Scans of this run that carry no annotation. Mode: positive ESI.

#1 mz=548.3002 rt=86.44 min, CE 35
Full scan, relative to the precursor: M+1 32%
191.0605:8 207.0735:6 232.9482:4 235.2249:8 248.2294:100 257.2629:5 276.2632:5 278.9149:6 300.9679:11 323.1844:4 337.3629:9 395.1597:4 396.3952:3 398.3484:5 412.8325:5 447.3964:5 450.4312:5 458.4582:4 459.4673:7 460.3387:4 473.4918:4 504.8484:5 512.4365:12 513.2929:12 514.7881:3 529.4860:20 530.4367:19 531.3432:6

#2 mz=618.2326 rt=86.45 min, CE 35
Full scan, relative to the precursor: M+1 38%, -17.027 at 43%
214.9936:14 225.2127:15 283.2742:39 311.1703:14 376.0589:14 377.3400:19 386.3140:14 405.2859:23 431.1289:19 450.8676:15 459.2334:17 461.1134:28 465.5184:15 469.7497:22 485.2417:45 503.3569:15 519.6503:14 520.8867:24 533.2713:17 547.3693:21 557.4974:39 558.2358:17 561.3505:36 572.3312:21 573.4648:16 575.5430:41 589.6758:18 601.3609:100

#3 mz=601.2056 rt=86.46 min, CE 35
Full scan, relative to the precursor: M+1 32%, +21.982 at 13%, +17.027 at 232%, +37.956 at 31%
208.9968:20 232.9976:96 266.1828:14 270.3092:26 271.1140:41 287.2141:13 301.0842:100 355.4213:13 371.3004:25 376.2750:13 383.1786:23 387.3420:14 417.2899:14 419.3802:15 435.2552:24 450.8437:56 451.7208:23 455.5163:13 459.1685:29 463.0547:22 499.5643:15 509.0988:16 527.2190:16 544.6244:25 555.0084:60 567.3235:16 583.4922:58 584.4522:20

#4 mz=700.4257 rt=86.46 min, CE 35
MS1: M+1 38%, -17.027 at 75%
233.1954:14 288.1053:29 307.2763:68 331.2271:18 331.9269:24 333.3086:17 348.1340:16 357.3235:15 385.0578:18 400.0604:40 449.0106:56 481.9059:21 485.4927:65 503.3315:74 505.9413:24 521.3443:100 575.2513:23 626.1867:19 629.0648:17 641.3366:19 643.4575:18 650.4651:14 663.3907:22 664.5351:28 665.3301:16 671.2094:17 681.4347:26 682.6612:92

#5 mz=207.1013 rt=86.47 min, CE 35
147.0753:4 150.9906:7 174.9923:14 176.0053:100 177.1128:14 179.0158:8 189.1045:3 192.0166:14

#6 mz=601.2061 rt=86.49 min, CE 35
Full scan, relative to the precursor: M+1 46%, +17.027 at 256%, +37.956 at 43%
225.1124:32 233.1477:35 249.0165:24 272.1945:36 275.0251:29 290.7031:19 301.0945:75 301.9741:19 356.9888:18 449.0291:17 450.4221:24 451.5208:49 452.2652:100 461.3223:26 477.7739:22 490.4586:27 527.7406:21 538.7867:29 543.1263:23 549.4609:17 556.1408:29 564.6557:36 566.3050:16 567.3181:33 574.3257:20 582.9639:26 583.6982:39 584.4539:52

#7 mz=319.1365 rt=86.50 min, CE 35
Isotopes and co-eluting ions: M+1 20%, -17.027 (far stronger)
107.1140:4 118.9596:4 119.9512:4 122.1302:6 157.0141:4 163.0099:8 171.1144:4 177.0258:5 207.1841:4 214.8732:3 221.1059:5 225.1117:4 236.0431:5 236.9644:7 248.8458:4 261.3232:14 263.3068:20 271.1135:6 273.3017:21 275.0293:3 276.0187:7 283.0869:14 288.2682:6 289.2306:6 291.1623:19 299.9119:12 301.1794:100 302.0739:15

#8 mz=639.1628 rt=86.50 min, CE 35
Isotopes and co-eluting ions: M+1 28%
208.1375:10 243.2758:12 283.3122:26 294.9636:11 323.1329:10 335.1882:10 347.3494:9 364.2715:11 369.1846:9 389.1577:17 407.0678:21 422.2007:9 428.5248:9 453.1296:19 466.3824:13 488.4874:10 551.3552:13 565.4889:19 567.4631:28 573.3929:11 578.3626:16 579.3829:36 582.3167:20 593.3055:12 605.3826:13 607.2676:15 620.5981:24 621.4570:100

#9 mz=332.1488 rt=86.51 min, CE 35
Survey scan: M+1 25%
301.0044:100 314.2596:3

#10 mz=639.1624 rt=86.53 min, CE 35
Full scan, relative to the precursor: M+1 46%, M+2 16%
293.2889:18 323.0967:21 339.0029:15 343.2836:14 371.3333:34 389.0989:60 393.1809:15 405.2875:21 407.4070:26 408.9214:15 410.4111:21 423.3062:28 451.1082:19 458.4517:24 467.1898:32 493.0792:29 509.3026:18 565.6279:13 567.1329:18 571.4372:25 579.2584:38 581.3211:25 594.8759:13 602.4226:26 603.5767:27 611.2797:19 620.6990:70 621.5999:100

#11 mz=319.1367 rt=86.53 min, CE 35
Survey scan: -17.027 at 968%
123.0913:5 151.0885:8 154.1451:7 160.9227:8 179.1651:7 181.1466:8 183.0189:6 186.2242:6 206.1270:6 209.0307:9 217.1443:19 221.1143:7 232.9621:25 235.1494:9 247.1097:7 251.1815:6 256.1891:5 256.9785:10 258.8550:12 261.2032:38 263.0032:29 273.1261:24 274.9083:7 276.9509:19 283.3528:5 291.2408:11 301.3422:100 302.2439:10

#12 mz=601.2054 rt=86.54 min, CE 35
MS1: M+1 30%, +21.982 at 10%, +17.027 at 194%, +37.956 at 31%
169.0808:17 222.2476:15 232.7888:45 235.2225:55 248.1193:56 302.1166:29 320.1870:15 366.8102:55 421.1940:24 450.9644:41 452.0558:100 452.8660:36 471.4410:28 473.2377:22 481.0269:16 488.3661:35 490.4722:16 498.1385:16 505.3381:22 533.5241:38 541.3108:59 547.8395:21 553.4782:35 554.8439:40 566.4492:68 570.7106:17 583.0965:21 584.4868:96

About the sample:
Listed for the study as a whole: Petroselinum crispum, blank sample
Mass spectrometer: LTQ-FT (Thermo Fisher Scientific)
Run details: organism: Petroselinum crispum; cultivar: Paramount; treatment: greenhouse grown
Dataset: LC-MS analysis of parsley
